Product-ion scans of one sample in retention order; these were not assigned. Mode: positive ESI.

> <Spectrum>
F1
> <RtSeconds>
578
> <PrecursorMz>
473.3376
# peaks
81.919 = 12
121.100 = 13
191.045 = 10
214.173 = 11
215.140 = 12
216.951 = 12
256.289 = 10
266.035 = 9
280.143 = 12
293.072 = 12
302.719 = 10
311.048 = 12
375.788 = 12
418.209 = 14
453.184 = 10
455.035 = 11
470.247 = 12
473.339 = 100

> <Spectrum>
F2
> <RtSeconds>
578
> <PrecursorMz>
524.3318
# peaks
104.104 = 11
125.000 = 15
133.063 = 10
163.077 = 11
184.074 = 100
250.967 = 10
253.145 = 14
299.150 = 11
308.826 = 11
315.160 = 15
337.168 = 12
410.094 = 12
425.045 = 12
450.121 = 10
485.171 = 12
498.205 = 13
521.213 = 12
524.330 = 15

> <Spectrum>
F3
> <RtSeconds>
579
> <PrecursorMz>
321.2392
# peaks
113.038 = 10
115.076 = 6
134.945 = 6
145.101 = 10
170.124 = 12
173.127 = 8
178.988 = 6
205.064 = 6
270.031 = 9
280.805 = 12
281.245 = 11
296.947 = 8
302.228 = 8
303.228 = 11
317.019 = 9
319.171 = 11
319.221 = 8
321.238 = 100

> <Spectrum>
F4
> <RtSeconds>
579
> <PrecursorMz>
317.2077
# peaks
143.963 = 11
175.142 = 10
189.088 = 10
190.088 = 10
197.160 = 13
211.164 = 11
245.210 = 9
259.111 = 15
259.917 = 11
260.106 = 11
261.175 = 9
263.238 = 11
268.114 = 10
271.107 = 10
293.902 = 9
299.171 = 9
315.179 = 11
317.207 = 100

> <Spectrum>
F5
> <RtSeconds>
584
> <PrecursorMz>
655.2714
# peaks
188.098 = 10
222.998 = 12
297.132 = 14
311.740 = 11
317.218 = 11
339.178 = 12
349.692 = 10
355.122 = 10
356.235 = 10
386.859 = 11
537.162 = 10
540.147 = 10
557.150 = 39
558.164 = 11
614.178 = 40
616.174 = 100
617.177 = 47
618.156 = 12

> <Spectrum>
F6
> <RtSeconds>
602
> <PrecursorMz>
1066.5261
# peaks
157.029 = 2
193.109 = 2
463.423 = 2
499.102 = 3
588.993 = 2
614.183 = 5
615.182 = 5
615.249 = 3
616.174 = 100
616.264 = 3
617.177 = 33
618.179 = 12
618.349 = 3
620.560 = 2
624.459 = 2
634.182 = 2
748.051 = 2
812.022 = 2

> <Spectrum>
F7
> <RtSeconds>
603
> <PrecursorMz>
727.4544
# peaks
120.976 = 12
141.054 = 14
178.116 = 12
257.149 = 11
275.187 = 10
306.163 = 16
342.820 = 10
389.158 = 10
479.183 = 10
561.128 = 11
589.541 = 11
622.047 = 11
642.989 = 9
648.804 = 13
683.457 = 11
720.671 = 12
724.500 = 11
727.462 = 100

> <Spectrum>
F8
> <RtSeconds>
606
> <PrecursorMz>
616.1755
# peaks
200.034 = 6
209.110 = 6
219.135 = 6
243.113 = 5
247.203 = 7
269.934 = 6
301.144 = 6
337.117 = 6
423.793 = 6
497.141 = 8
498.153 = 17
555.181 = 8
557.161 = 44
558.166 = 22
559.170 = 8
613.593 = 6
614.187 = 12
616.172 = 100

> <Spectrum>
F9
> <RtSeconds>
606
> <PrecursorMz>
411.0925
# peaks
139.111 = 5
207.033 = 5
223.845 = 5
224.955 = 5
225.066 = 4
226.045 = 5
227.044 = 6
228.052 = 4
253.088 = 5
269.079 = 6
293.109 = 4
302.052 = 6
317.271 = 7
335.790 = 4
339.232 = 5
340.336 = 5
403.435 = 4
411.091 = 100

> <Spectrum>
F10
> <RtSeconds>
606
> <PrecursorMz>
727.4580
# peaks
115.961 = 7
164.000 = 7
172.132 = 6
184.072 = 15
200.099 = 6
272.172 = 7
275.049 = 6
313.089 = 6
313.265 = 6
347.162 = 6
411.730 = 6
431.884 = 6
582.964 = 6
611.355 = 6
706.494 = 7
711.537 = 7
724.490 = 12
727.460 = 100

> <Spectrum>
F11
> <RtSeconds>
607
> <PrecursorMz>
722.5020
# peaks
109.102 = 14
133.085 = 17
149.095 = 17
184.068 = 22
211.129 = 13
215.078 = 13
221.144 = 15
247.209 = 26
282.277 = 13
283.172 = 15
291.224 = 28
370.165 = 13
487.710 = 13
637.310 = 12
676.201 = 12
705.473 = 17
706.485 = 17
722.505 = 100

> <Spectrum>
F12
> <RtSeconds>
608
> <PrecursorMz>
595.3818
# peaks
107.083 = 13
123.114 = 12
136.070 = 13
184.111 = 12
257.140 = 12
284.090 = 12
299.061 = 13
301.051 = 13
319.225 = 13
442.119 = 12
455.376 = 16
470.834 = 13
509.284 = 13
525.315 = 13
537.255 = 14
561.316 = 12
575.409 = 13
595.379 = 100

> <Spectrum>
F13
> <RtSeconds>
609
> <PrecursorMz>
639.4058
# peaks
106.093 = 7
107.085 = 5
177.110 = 5
184.077 = 9
185.074 = 5
187.079 = 5
215.090 = 7
216.093 = 6
224.110 = 6
234.101 = 5
262.104 = 5
265.170 = 5
359.217 = 6
553.399 = 5
619.424 = 5
620.437 = 5
636.461 = 7
639.408 = 100

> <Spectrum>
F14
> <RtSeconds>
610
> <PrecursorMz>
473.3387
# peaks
194.942 = 6
208.917 = 10
226.006 = 7
279.229 = 8
297.838 = 6
303.096 = 8
305.030 = 8
327.194 = 11
332.247 = 8
351.155 = 7
383.165 = 7
408.124 = 9
422.075 = 10
449.329 = 10
449.906 = 9
469.179 = 7
471.162 = 11
473.340 = 100

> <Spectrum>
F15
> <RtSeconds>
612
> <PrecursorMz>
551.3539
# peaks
112.045 = 6
127.035 = 5
141.054 = 5
171.062 = 6
179.059 = 5
188.062 = 6
198.850 = 6
199.093 = 8
226.045 = 5
234.031 = 7
268.782 = 5
287.151 = 11
465.250 = 9
471.361 = 5
479.252 = 5
532.574 = 6
549.324 = 5
551.355 = 100

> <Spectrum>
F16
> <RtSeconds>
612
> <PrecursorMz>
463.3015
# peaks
143.975 = 10
173.871 = 9
188.062 = 9
214.115 = 9
219.109 = 12
225.036 = 8
229.004 = 9
247.309 = 8
287.015 = 8
294.851 = 11
304.195 = 8
375.180 = 9
377.220 = 8
385.176 = 11
422.513 = 8
434.690 = 7
445.247 = 10
463.302 = 100

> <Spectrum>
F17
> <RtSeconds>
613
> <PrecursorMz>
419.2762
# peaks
140.971 = 13
142.064 = 10
147.081 = 10
147.098 = 15
171.056 = 10
226.051 = 9
260.084 = 8
282.865 = 8
316.164 = 10
329.377 = 12
335.178 = 8
338.191 = 9
359.307 = 9
360.178 = 8
361.810 = 10
377.231 = 10
417.235 = 8
419.275 = 100

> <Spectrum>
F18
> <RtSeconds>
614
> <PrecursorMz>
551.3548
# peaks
127.038 = 3
127.988 = 3
141.045 = 3
170.088 = 3
171.062 = 6
188.059 = 3
199.097 = 10
215.090 = 4
256.299 = 3
259.110 = 5
271.157 = 5
359.002 = 3
372.217 = 4
387.963 = 4
402.182 = 3
465.245 = 4
466.247 = 8
551.354 = 100

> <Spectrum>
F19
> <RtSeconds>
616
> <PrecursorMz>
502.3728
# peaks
111.119 = 11
121.063 = 12
130.079 = 11
165.094 = 14
173.077 = 12
177.112 = 18
219.203 = 10
227.091 = 11
279.824 = 10
335.276 = 11
359.201 = 23
360.208 = 11
433.220 = 12
440.720 = 13
485.348 = 100
486.353 = 16
487.362 = 15
502.367 = 44

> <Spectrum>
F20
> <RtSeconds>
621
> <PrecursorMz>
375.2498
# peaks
77.105 = 3
135.119 = 4
144.075 = 4
145.072 = 4
153.005 = 4
160.047 = 5
259.959 = 5
262.101 = 4
267.002 = 4
279.093 = 3
299.209 = 3
301.234 = 5
350.976 = 4
353.057 = 4
360.186 = 3
373.100 = 3
373.214 = 8
375.249 = 100

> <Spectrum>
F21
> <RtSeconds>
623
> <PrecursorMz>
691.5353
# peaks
116.068 = 9
121.065 = 9
125.001 = 9
177.163 = 10
184.073 = 100
185.081 = 9
239.097 = 10
279.159 = 7
280.283 = 7
308.016 = 8
458.975 = 9
506.031 = 8
549.499 = 10
550.471 = 8
555.098 = 8
593.047 = 9
688.526 = 10
691.536 = 42

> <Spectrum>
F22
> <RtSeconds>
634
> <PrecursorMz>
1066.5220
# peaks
384.458 = 3
389.785 = 4
473.084 = 3
553.881 = 3
558.156 = 4
601.306 = 4
614.180 = 8
615.187 = 6
616.177 = 100
616.307 = 4
617.180 = 44
617.258 = 6
618.179 = 11
619.186 = 8
634.194 = 4
658.209 = 4
721.322 = 4
812.464 = 3

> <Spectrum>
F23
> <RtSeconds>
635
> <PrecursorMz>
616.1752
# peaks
141.132 = 12
162.907 = 9
177.112 = 9
195.186 = 8
215.122 = 8
263.948 = 10
289.959 = 12
315.196 = 12
368.213 = 10
372.954 = 8
406.892 = 10
475.978 = 11
478.969 = 9
519.358 = 9
557.162 = 75
558.165 = 41
571.164 = 8
616.174 = 100

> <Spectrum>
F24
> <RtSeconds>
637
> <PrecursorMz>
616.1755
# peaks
140.060 = 14
225.143 = 10
232.923 = 11
232.989 = 10
251.078 = 12
267.952 = 11
409.720 = 11
488.022 = 12
499.151 = 13
512.127 = 10
534.475 = 13
554.887 = 11
557.162 = 60
558.164 = 47
574.128 = 11
614.175 = 16
614.317 = 10
616.178 = 100

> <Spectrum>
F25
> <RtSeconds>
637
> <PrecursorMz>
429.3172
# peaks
95.086 = 11
133.931 = 9
135.114 = 12
166.055 = 6
215.102 = 8
297.283 = 10
329.171 = 7
330.189 = 6
388.237 = 10
392.293 = 6
399.257 = 6
406.784 = 6
407.161 = 6
410.291 = 7
413.280 = 11
427.208 = 7
427.336 = 8
429.318 = 100

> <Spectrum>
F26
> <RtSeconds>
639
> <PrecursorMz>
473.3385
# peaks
121.100 = 12
165.088 = 9
196.095 = 12
222.971 = 8
262.220 = 12
272.874 = 10
294.329 = 8
315.187 = 10
332.265 = 11
353.162 = 9
357.414 = 10
364.401 = 8
376.919 = 10
456.339 = 10
470.299 = 9
471.162 = 11
471.353 = 8
473.337 = 100

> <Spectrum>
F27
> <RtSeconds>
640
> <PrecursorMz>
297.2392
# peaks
115.960 = 9
137.132 = 9
149.134 = 10
155.102 = 9
165.124 = 14
172.088 = 9
183.136 = 11
185.988 = 7
196.970 = 8
225.105 = 7
231.898 = 7
235.234 = 8
245.221 = 10
257.245 = 9
281.250 = 11
282.251 = 11
295.165 = 9
297.239 = 100

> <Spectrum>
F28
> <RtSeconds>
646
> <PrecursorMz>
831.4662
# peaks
124.970 = 12
165.850 = 13
184.072 = 100
186.126 = 12
253.126 = 11
264.272 = 54
343.291 = 10
344.674 = 13
348.111 = 10
449.329 = 13
616.206 = 12
648.626 = 16
649.630 = 19
659.352 = 10
669.420 = 28
807.989 = 11
812.689 = 17
831.468 = 37

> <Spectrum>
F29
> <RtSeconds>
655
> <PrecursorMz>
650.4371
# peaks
124.994 = 10
142.947 = 21
164.929 = 14
184.072 = 100
213.121 = 10
267.084 = 13
269.007 = 12
282.277 = 12
314.022 = 10
323.115 = 10
365.312 = 13
422.386 = 13
427.825 = 10
512.410 = 11
527.276 = 10
633.122 = 12
634.153 = 14
650.442 = 44

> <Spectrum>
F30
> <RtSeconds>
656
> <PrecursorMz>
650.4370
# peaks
111.112 = 10
118.087 = 9
184.073 = 100
185.076 = 19
235.140 = 12
236.945 = 10
264.264 = 10
337.164 = 11
392.010 = 9
399.754 = 11
506.465 = 9
509.516 = 9
579.322 = 9
601.130 = 10
618.151 = 9
634.623 = 10
648.237 = 10
650.435 = 52

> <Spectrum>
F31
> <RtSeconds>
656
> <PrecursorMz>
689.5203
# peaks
51.082 = 6
124.996 = 5
135.117 = 6
183.050 = 5
184.072 = 100
185.077 = 5
187.082 = 5
236.963 = 5
263.132 = 5
304.056 = 7
400.665 = 7
476.892 = 5
500.795 = 5
549.492 = 7
622.030 = 7
669.282 = 5
686.355 = 5
689.516 = 27

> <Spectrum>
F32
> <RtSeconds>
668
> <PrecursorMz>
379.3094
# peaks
133.964 = 7
156.849 = 6
174.997 = 10
176.893 = 8
182.087 = 8
195.088 = 8
209.112 = 7
210.128 = 15
247.932 = 8
271.975 = 6
299.246 = 8
322.076 = 6
335.855 = 6
340.831 = 11
356.817 = 6
363.309 = 8
377.235 = 6
379.308 = 100

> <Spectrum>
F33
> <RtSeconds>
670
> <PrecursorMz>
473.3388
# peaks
123.117 = 9
176.927 = 6
194.116 = 8
194.942 = 10
232.174 = 10
271.029 = 6
299.068 = 10
299.776 = 6
302.056 = 7
305.051 = 7
306.149 = 6
358.309 = 7
367.047 = 12
379.733 = 6
380.307 = 9
452.364 = 7
455.226 = 6
473.336 = 100

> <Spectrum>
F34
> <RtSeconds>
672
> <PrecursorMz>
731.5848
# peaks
47.057 = 11
184.073 = 100
184.848 = 12
208.153 = 12
254.256 = 13
260.863 = 11
310.313 = 11
326.292 = 15
368.030 = 13
465.274 = 12
506.264 = 12
543.201 = 14
554.471 = 14
589.556 = 36
590.554 = 15
591.561 = 16
591.601 = 13
592.576 = 11

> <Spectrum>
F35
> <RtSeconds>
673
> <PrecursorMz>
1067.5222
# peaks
184.989 = 4
212.127 = 5
255.129 = 4
288.040 = 4
377.007 = 4
440.182 = 4
448.344 = 4
452.351 = 4
453.663 = 4
614.177 = 9
615.184 = 4
616.176 = 100
617.178 = 47
618.175 = 11
619.169 = 7
703.210 = 4
758.559 = 4
1009.109 = 5

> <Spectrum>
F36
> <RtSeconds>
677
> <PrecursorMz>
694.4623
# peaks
121.028 = 6
125.001 = 9
127.092 = 6
170.112 = 6
184.072 = 100
184.113 = 7
185.078 = 18
210.102 = 5
255.100 = 7
264.145 = 6
269.010 = 7
427.073 = 7
473.335 = 10
523.475 = 6
566.130 = 6
668.500 = 6
692.534 = 8
694.460 = 21

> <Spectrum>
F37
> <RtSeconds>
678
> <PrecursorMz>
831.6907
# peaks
104.104 = 14
167.112 = 10
184.073 = 100
225.042 = 10
253.274 = 13
264.267 = 61
265.270 = 19
282.278 = 11
355.084 = 10
604.419 = 10
630.622 = 12
631.606 = 15
648.632 = 11
649.628 = 18
687.605 = 10
810.687 = 34
811.684 = 17
831.686 = 21

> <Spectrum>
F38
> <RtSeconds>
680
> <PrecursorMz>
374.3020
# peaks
154.019 = 10
173.028 = 11
187.049 = 19
201.107 = 13
221.031 = 14
226.975 = 14
268.971 = 8
276.082 = 13
277.107 = 8
282.046 = 9
284.036 = 7
329.153 = 10
330.142 = 5
336.157 = 9
342.128 = 7
356.291 = 15
371.186 = 5
374.301 = 100

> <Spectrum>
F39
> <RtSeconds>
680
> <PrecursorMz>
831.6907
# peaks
125.005 = 9
184.073 = 100
248.257 = 8
252.264 = 11
264.267 = 38
265.266 = 11
273.032 = 11
282.278 = 12
295.318 = 7
399.738 = 7
630.617 = 8
648.627 = 22
649.632 = 12
650.647 = 7
810.679 = 15
811.674 = 17
812.676 = 7
831.689 = 9

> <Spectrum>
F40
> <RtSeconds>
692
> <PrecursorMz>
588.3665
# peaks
122.146 = 12
141.073 = 11
145.060 = 12
169.065 = 16
186.069 = 13
197.059 = 100
198.060 = 21
199.099 = 13
227.086 = 15
318.036 = 11
381.401 = 11
449.434 = 14
455.341 = 11
477.057 = 13
542.252 = 11
551.969 = 13
586.035 = 14
588.365 = 33

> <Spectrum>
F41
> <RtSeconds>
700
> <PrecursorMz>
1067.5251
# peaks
121.100 = 4
360.155 = 4
396.137 = 4
412.178 = 4
555.173 = 3
614.176 = 11
615.835 = 4
616.177 = 100
616.267 = 5
616.408 = 3
617.178 = 41
618.177 = 18
618.581 = 4
619.179 = 8
634.192 = 7
635.189 = 6
635.314 = 3
887.005 = 4

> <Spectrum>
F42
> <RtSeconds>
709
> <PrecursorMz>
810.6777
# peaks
184.074 = 100
185.074 = 15
186.072 = 13
207.858 = 13
229.131 = 16
262.964 = 15
287.848 = 13
345.046 = 15
356.731 = 14
359.978 = 19
373.173 = 16
397.321 = 13
440.298 = 13
553.039 = 13
589.567 = 14
688.293 = 12
695.923 = 13
810.678 = 16

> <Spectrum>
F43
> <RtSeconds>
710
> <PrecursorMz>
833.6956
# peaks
125.001 = 16
153.137 = 19
184.072 = 100
185.075 = 27
264.270 = 26
265.272 = 38
267.864 = 13
268.017 = 13
310.933 = 15
357.088 = 16
363.403 = 13
413.139 = 13
531.144 = 13
619.600 = 13
631.612 = 14
805.865 = 15
811.680 = 19
831.697 = 56

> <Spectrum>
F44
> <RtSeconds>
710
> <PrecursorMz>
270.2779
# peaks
135.040 = 7
143.080 = 7
158.154 = 10
172.085 = 12
189.113 = 4
199.150 = 10
200.144 = 8
204.945 = 5
228.244 = 6
229.203 = 7
230.134 = 10
230.208 = 7
250.002 = 7
251.238 = 5
268.303 = 11
270.279 = 100

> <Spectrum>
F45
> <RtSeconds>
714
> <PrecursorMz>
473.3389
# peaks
95.082 = 6
137.018 = 6
208.096 = 8
229.098 = 6
251.047 = 11
252.046 = 7
307.114 = 6
320.288 = 11
328.076 = 6
363.166 = 13
364.181 = 6
367.294 = 6
408.349 = 6
419.238 = 17
420.234 = 9
428.833 = 7
436.208 = 6
473.337 = 100

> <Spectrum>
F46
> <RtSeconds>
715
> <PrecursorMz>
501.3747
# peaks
156.084 = 12
223.078 = 13
227.101 = 12
255.110 = 15
263.049 = 22
264.064 = 16
279.166 = 12
319.110 = 18
320.114 = 13
376.174 = 14
423.347 = 15
431.235 = 32
432.219 = 12
487.294 = 100
488.303 = 18
499.284 = 19
501.372 = 34
501.379 = 56

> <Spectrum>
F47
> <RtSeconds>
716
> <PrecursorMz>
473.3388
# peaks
114.027 = 10
147.119 = 8
168.991 = 7
169.907 = 7
199.066 = 7
249.819 = 8
251.045 = 38
251.106 = 8
252.084 = 9
260.000 = 9
269.053 = 10
307.107 = 24
363.169 = 24
366.291 = 8
419.234 = 24
420.234 = 8
441.075 = 7
473.338 = 100

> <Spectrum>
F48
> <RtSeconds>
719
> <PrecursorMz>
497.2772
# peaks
145.103 = 8
192.996 = 8
195.089 = 12
199.122 = 9
252.059 = 9
254.060 = 9
261.995 = 11
287.993 = 9
303.179 = 9
330.068 = 9
365.198 = 9
413.203 = 8
441.214 = 14
479.396 = 10
481.156 = 11
481.387 = 10
486.806 = 11
497.276 = 100

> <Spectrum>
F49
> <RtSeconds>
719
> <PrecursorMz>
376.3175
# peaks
133.079 = 11
184.082 = 8
197.085 = 16
202.999 = 17
209.118 = 11
210.993 = 10
224.118 = 10
232.080 = 11
247.243 = 7
256.776 = 11
299.866 = 9
307.138 = 10
314.166 = 10
333.172 = 11
334.156 = 10
342.202 = 11
351.908 = 9
376.317 = 100

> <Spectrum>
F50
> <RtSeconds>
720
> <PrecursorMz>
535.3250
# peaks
251.047 = 39
264.915 = 14
305.162 = 15
307.111 = 40
308.116 = 17
309.109 = 21
363.169 = 14
364.181 = 19
419.232 = 100
420.223 = 16
422.652 = 14
423.797 = 14
441.217 = 23
475.296 = 95
476.300 = 29
497.276 = 57
497.327 = 15
498.278 = 14

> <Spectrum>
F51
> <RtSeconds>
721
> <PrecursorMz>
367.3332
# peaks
109.103 = 50
133.102 = 48
187.150 = 47
207.205 = 41
251.784 = 43
256.206 = 54
266.801 = 47
269.228 = 40
275.273 = 74
285.253 = 42
294.233 = 62
325.355 = 43
342.736 = 47
343.081 = 46
348.326 = 43
364.332 = 42
365.333 = 53
367.336 = 100

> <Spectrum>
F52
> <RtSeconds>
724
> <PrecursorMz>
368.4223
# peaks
87.043 = 10
101.060 = 10
116.969 = 10
189.037 = 9
191.001 = 9
203.862 = 8
223.140 = 10
264.271 = 7
266.029 = 8
268.971 = 6
270.780 = 8
273.124 = 13
302.287 = 9
313.170 = 16
324.327 = 18
325.341 = 8
350.269 = 11
368.423 = 100

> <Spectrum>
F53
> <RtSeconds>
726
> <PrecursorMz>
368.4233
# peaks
102.090 = 11
119.083 = 12
136.072 = 9
138.083 = 11
161.133 = 8
184.075 = 8
184.101 = 12
187.074 = 8
199.110 = 8
214.216 = 9
273.081 = 9
283.795 = 11
324.322 = 10
333.219 = 9
351.322 = 10
355.063 = 9
359.062 = 10
368.424 = 100

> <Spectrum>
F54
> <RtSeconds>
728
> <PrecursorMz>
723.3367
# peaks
112.108 = 11
184.073 = 45
224.083 = 13
242.082 = 10
252.241 = 12
270.277 = 12
277.223 = 11
300.107 = 16
302.121 = 11
315.048 = 11
323.142 = 19
353.266 = 13
392.754 = 12
393.170 = 10
402.235 = 12
423.204 = 16
666.015 = 10
723.334 = 100

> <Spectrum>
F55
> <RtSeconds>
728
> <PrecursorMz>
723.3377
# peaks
88.055 = 4
184.076 = 6
185.073 = 4
189.028 = 11
192.984 = 4
195.022 = 4
233.952 = 4
241.062 = 4
245.097 = 10
253.759 = 4
277.236 = 4
323.133 = 6
401.206 = 10
423.195 = 10
517.154 = 4
518.170 = 5
710.276 = 4
723.339 = 100

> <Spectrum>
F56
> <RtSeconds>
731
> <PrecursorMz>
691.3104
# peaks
181.025 = 15
184.072 = 8
184.878 = 6
210.116 = 6
219.209 = 7
233.187 = 7
244.964 = 7
342.364 = 7
418.217 = 6
549.475 = 14
596.587 = 7
642.852 = 7
670.326 = 8
671.342 = 8
688.199 = 9
689.279 = 6
689.564 = 8
691.309 = 100

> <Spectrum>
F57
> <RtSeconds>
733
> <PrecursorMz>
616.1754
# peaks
107.085 = 10
136.062 = 21
173.077 = 11
197.015 = 10
331.165 = 11
373.073 = 11
463.337 = 10
476.003 = 11
478.256 = 11
499.151 = 17
503.945 = 10
539.994 = 11
557.159 = 24
557.315 = 12
558.165 = 21
614.220 = 13
614.312 = 10
616.173 = 100

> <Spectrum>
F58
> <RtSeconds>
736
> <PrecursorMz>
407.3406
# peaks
125.032 = 6
125.130 = 5
149.054 = 6
182.085 = 8
184.073 = 8
195.090 = 11
203.093 = 6
252.162 = 6
326.285 = 5
335.844 = 6
337.036 = 6
351.039 = 5
354.721 = 6
369.381 = 5
372.114 = 5
376.267 = 5
391.140 = 6
407.340 = 100

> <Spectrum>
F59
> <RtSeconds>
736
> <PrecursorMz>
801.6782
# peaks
109.027 = 12
115.969 = 13
125.000 = 14
125.099 = 12
184.073 = 100
185.075 = 21
240.100 = 14
252.273 = 12
264.268 = 38
299.066 = 22
501.102 = 13
502.491 = 21
503.035 = 13
563.503 = 12
620.598 = 36
782.643 = 12
783.651 = 19
801.680 = 19

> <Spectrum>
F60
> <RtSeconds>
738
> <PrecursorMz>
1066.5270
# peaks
162.908 = 7
206.050 = 6
426.276 = 6
459.733 = 7
612.126 = 6
614.172 = 16
614.297 = 8
615.185 = 8
616.097 = 6
616.176 = 100
616.303 = 12
617.177 = 58
617.253 = 7
618.178 = 17
619.185 = 9
657.195 = 6
1063.322 = 6
1064.872 = 6

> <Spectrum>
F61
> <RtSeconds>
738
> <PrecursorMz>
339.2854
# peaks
50.974 = 7
95.086 = 8
121.098 = 7
123.077 = 7
131.969 = 6
169.035 = 6
169.102 = 9
184.168 = 6
213.147 = 6
233.226 = 6
268.261 = 6
269.969 = 7
295.281 = 7
321.274 = 6
322.279 = 7
335.298 = 6
336.719 = 6
339.285 = 100

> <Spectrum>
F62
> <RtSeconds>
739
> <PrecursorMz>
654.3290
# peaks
147.116 = 8
239.047 = 7
263.109 = 6
295.107 = 5
337.025 = 16
338.031 = 13
339.285 = 19
340.291 = 5
393.085 = 38
394.081 = 9
469.120 = 8
525.177 = 20
526.180 = 12
581.239 = 31
582.241 = 28
637.302 = 100
638.304 = 44
639.317 = 10

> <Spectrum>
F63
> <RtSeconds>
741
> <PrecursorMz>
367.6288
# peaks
103.096 = 66
116.072 = 67
128.107 = 78
138.132 = 53
186.113 = 54
186.186 = 74
197.057 = 58
239.953 = 62
242.144 = 86
243.209 = 94
256.264 = 55
281.052 = 54
324.326 = 100
324.367 = 93
333.281 = 59
356.123 = 84
357.275 = 65
365.139 = 83

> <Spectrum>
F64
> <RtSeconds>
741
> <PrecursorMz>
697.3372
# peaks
162.146 = 4
184.072 = 16
337.025 = 11
338.030 = 5
393.086 = 7
431.777 = 4
469.118 = 4
525.180 = 15
581.240 = 27
582.241 = 10
637.302 = 45
637.434 = 4
638.306 = 20
639.309 = 4
659.285 = 100
660.286 = 39
661.295 = 4
678.289 = 4

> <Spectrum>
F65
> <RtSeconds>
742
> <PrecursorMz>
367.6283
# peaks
125.148 = 92
128.102 = 96
133.103 = 90
137.046 = 81
147.113 = 78
159.111 = 78
161.129 = 97
163.989 = 100
175.142 = 69
184.072 = 86
200.204 = 96
215.175 = 100
229.194 = 89
239.266 = 79
243.215 = 81
264.282 = 88
289.241 = 86
301.292 = 82

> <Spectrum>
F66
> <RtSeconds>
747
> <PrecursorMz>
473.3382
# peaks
113.131 = 11
127.155 = 16
160.012 = 15
166.058 = 15
188.084 = 16
195.119 = 14
200.935 = 14
207.091 = 11
223.016 = 11
251.042 = 11
307.103 = 13
339.951 = 11
397.246 = 16
397.333 = 15
419.240 = 13
437.317 = 12
471.367 = 20
473.341 = 100

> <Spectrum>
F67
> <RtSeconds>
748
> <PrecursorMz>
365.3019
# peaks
100.075 = 3
109.104 = 3
121.120 = 3
149.093 = 3
151.110 = 2
157.103 = 2
181.084 = 2
184.079 = 2
201.162 = 3
225.215 = 2
242.252 = 2
270.335 = 3
293.858 = 2
298.305 = 2
336.132 = 2
349.220 = 2
361.685 = 3
365.302 = 100

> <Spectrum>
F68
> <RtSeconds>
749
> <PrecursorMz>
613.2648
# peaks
136.068 = 26
187.041 = 35
192.008 = 32
211.039 = 28
212.074 = 28
266.992 = 27
303.217 = 26
315.249 = 26
353.124 = 27
355.331 = 25
448.015 = 27
464.313 = 26
477.430 = 34
557.162 = 100
558.167 = 32
561.787 = 27
610.254 = 29
611.570 = 25

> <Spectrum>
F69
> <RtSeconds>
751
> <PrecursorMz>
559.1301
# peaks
223.062 = 3
224.066 = 4
225.039 = 4
225.062 = 4
227.040 = 4
266.998 = 3
281.050 = 4
287.003 = 4
287.024 = 3
300.057 = 5
301.064 = 4
355.069 = 4
371.099 = 4
372.100 = 5
373.098 = 4
374.096 = 4
375.090 = 3
559.129 = 100

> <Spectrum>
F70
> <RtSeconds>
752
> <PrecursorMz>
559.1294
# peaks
160.045 = 12
163.148 = 10
168.054 = 12
199.992 = 11
225.051 = 24
259.171 = 10
270.986 = 10
282.283 = 11
286.998 = 16
310.313 = 14
314.988 = 12
362.029 = 10
373.095 = 10
374.086 = 10
556.363 = 11
556.415 = 12
556.512 = 16
559.131 = 100

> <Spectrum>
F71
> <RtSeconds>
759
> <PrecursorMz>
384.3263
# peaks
105.068 = 28
106.073 = 11
109.097 = 11
147.114 = 11
184.071 = 12
185.148 = 12
214.196 = 11
229.052 = 13
233.900 = 11
235.207 = 11
245.228 = 12
294.284 = 13
327.223 = 13
330.160 = 11
357.031 = 13
369.191 = 25
382.327 = 15
384.325 = 100

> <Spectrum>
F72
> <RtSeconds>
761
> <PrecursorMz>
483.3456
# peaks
145.058 = 16
181.065 = 16
185.062 = 16
187.073 = 17
193.167 = 17
199.107 = 30
201.054 = 100
202.056 = 27
203.035 = 23
213.089 = 18
214.106 = 17
225.122 = 16
229.089 = 15
257.076 = 16
325.248 = 17
327.295 = 17
468.342 = 16
483.345 = 33

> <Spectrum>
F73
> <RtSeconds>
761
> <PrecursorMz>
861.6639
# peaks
146.977 = 11
184.072 = 100
184.101 = 12
185.100 = 11
213.109 = 10
252.266 = 11
278.993 = 12
308.289 = 10
381.987 = 9
399.400 = 10
421.267 = 9
447.306 = 10
698.662 = 13
746.078 = 9
811.540 = 12
858.193 = 10
859.421 = 10
861.670 = 37

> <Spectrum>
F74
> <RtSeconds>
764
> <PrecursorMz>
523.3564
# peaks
135.116 = 11
163.115 = 12
177.162 = 11
198.068 = 12
203.091 = 11
280.263 = 11
291.169 = 11
333.832 = 13
359.789 = 12
381.164 = 15
381.327 = 29
382.347 = 16
390.158 = 12
438.265 = 12
484.567 = 12
506.473 = 11
521.389 = 11
523.358 = 100

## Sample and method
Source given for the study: mixed oral bacterial isolates
Instrument: maXis
Sample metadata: medium: SHI medium with sucrose; material: biofilm extract
Data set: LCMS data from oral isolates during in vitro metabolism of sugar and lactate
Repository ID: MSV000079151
